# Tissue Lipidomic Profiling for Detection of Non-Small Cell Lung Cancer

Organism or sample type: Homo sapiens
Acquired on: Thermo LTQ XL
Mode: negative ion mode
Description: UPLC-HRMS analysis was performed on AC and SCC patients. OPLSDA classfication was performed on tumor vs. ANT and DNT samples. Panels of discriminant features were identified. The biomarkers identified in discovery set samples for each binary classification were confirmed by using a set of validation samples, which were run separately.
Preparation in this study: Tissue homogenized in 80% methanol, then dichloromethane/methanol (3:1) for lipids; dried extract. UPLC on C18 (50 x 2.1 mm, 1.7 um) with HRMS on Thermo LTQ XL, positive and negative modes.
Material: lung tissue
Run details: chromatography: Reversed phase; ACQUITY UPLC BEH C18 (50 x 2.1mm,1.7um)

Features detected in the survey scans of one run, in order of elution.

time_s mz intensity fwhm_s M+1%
414 173.0083 2.8e6 31 7
416 112.9843 3.9e6 27 -
418 217.0481 1.7e6 23 8
420 816.5773 4.4e6 11 45
424 854.5929 5.2e6 13 52
424 878.5930 5.0e6 11 58
426 786.5309 3.2e7 25 47
431 722.5148 2.1e8 15 44
431 904.5934 6.6e6 15 54
431 788.5820 3.5e6 15 46
431 1064.6309 2.8e6 17 65
433 371.1368 1.3e6 29 16
435 930.6090 2.4e6 13 50
437 748.5303 1.0e8 12 49
437 814.5974 2.8e6 13 43
437 766.5404 2.1e6 12 50
439 536.5045 6.0e6 11 43
439 752.5221 2.1e6 10 55
439 1090.6469 1.9e6 10 56
441 582.5111 2.6e8 11 37
441 572.4823 2.6e7 11 39
441 599.5013 1.5e7 13 37
441 887.5667 1.2e7 11 55
445 650.4989 3.5e7 15 36
445 1026.2553 2.6e6 11 97
445 165.0399 2.5e6 11 -
445 1025.2550 2.5e6 11 -
445 223.0281 1.7e6 11 -
445 239.0595 1.4e6 8 -
445 313.0789 1.3e6 8 -
449 778.5624 1.3e8 13 45
449 836.5456 2.6e7 11 49
449 744.5197 7.2e6 11 45
449 846.5488 1.4e6 13 37
449 794.5364 1.3e6 13 60
452 812.5461 5.5e7 11 50
452 775.5501 1.7e7 13 46
452 775.5983 9.6e6 13 47
454 676.5143 5.0e6 13 45
454 608.5267 3.5e6 13 38
454 760.5299 1.8e6 13 -
454 598.4977 1.5e6 11 -
456 698.5141 2.0e7 11 46
456 872.5668 1.2e6 13 53
458 804.5782 1.2e8 12 47
458 774.5294 7.2e6 11 -
460 790.5403 1.4e7 11 49
460 724.5298 1.3e7 11 47
460 728.5237 1.1e6 11 45
462 854.5932 4.1e7 11 54
462 766.5402 5.6e6 11 44
462 880.6060 1.7e6 15 54
462 761.5342 1.4e6 19 49
462 864.5768 1.3e6 11 56
464 801.6138 1.8e6 13 60
466 736.5299 5.3e6 13 49
466 827.6301 1.2e6 13 47
468 913.5824 3.4e6 11 57
468 701.5112 1.2e6 11 42
471 748.5301 1.4e7 13 47
471 112.9843 6.9e6 19 -
471 295.0648 3.8e6 15 10
471 853.6453 2.6e6 11 49
471 930.6090 1.2e6 13 54
473 838.5985 1.5e6 8 51
475 887.5668 1.8e6 11 57
475 217.0481 1.5e6 15 8
477 857.6120 1.8e6 13 31
479 838.5619 2.8e7 13 52
479 191.0191 9.0e6 13 7
481 724.5299 4.7e6 15 43
481 774.5457 1.6e6 17 -
483 830.5941 8.4e7 15 49
485 652.5145 1.0e7 11 40
487 584.5268 1.3e7 13 42
487 690.5088 2.6e6 13 39
487 574.4978 2.2e6 13 38
490 736.5299 1.0e7 13 48
490 112.9843 5.6e6 19 3
490 837.5508 2.2e6 11 -
490 601.5170 2.0e6 11 37
496 716.5251 2.3e7 19 43
498 948.6198 1.7e6 17 60
500 766.5412 7.5e7 16 47
500 863.5671 2.3e7 13 50
500 777.6134 1.3e6 13 46
502 792.5551 3.1e6 16 50
504 762.5304 3.2e6 10 45
506 762.5665 5.2e6 16 48
506 596.5268 2.2e6 14 40
508 814.5615 5.0e6 18 50
508 749.5349 4.1e6 8 -
508 889.5825 1.3e6 10 49
510 788.6228 1.2e6 20 40
512 788.5466 1.7e8 23 45
516 838.5976 1.3e6 13 52
518 775.5502 1.8e7 17 45
518 856.6082 6.1e6 13 52
518 792.5803 1.5e6 13 52
520 774.5453 1.1e7 13 -
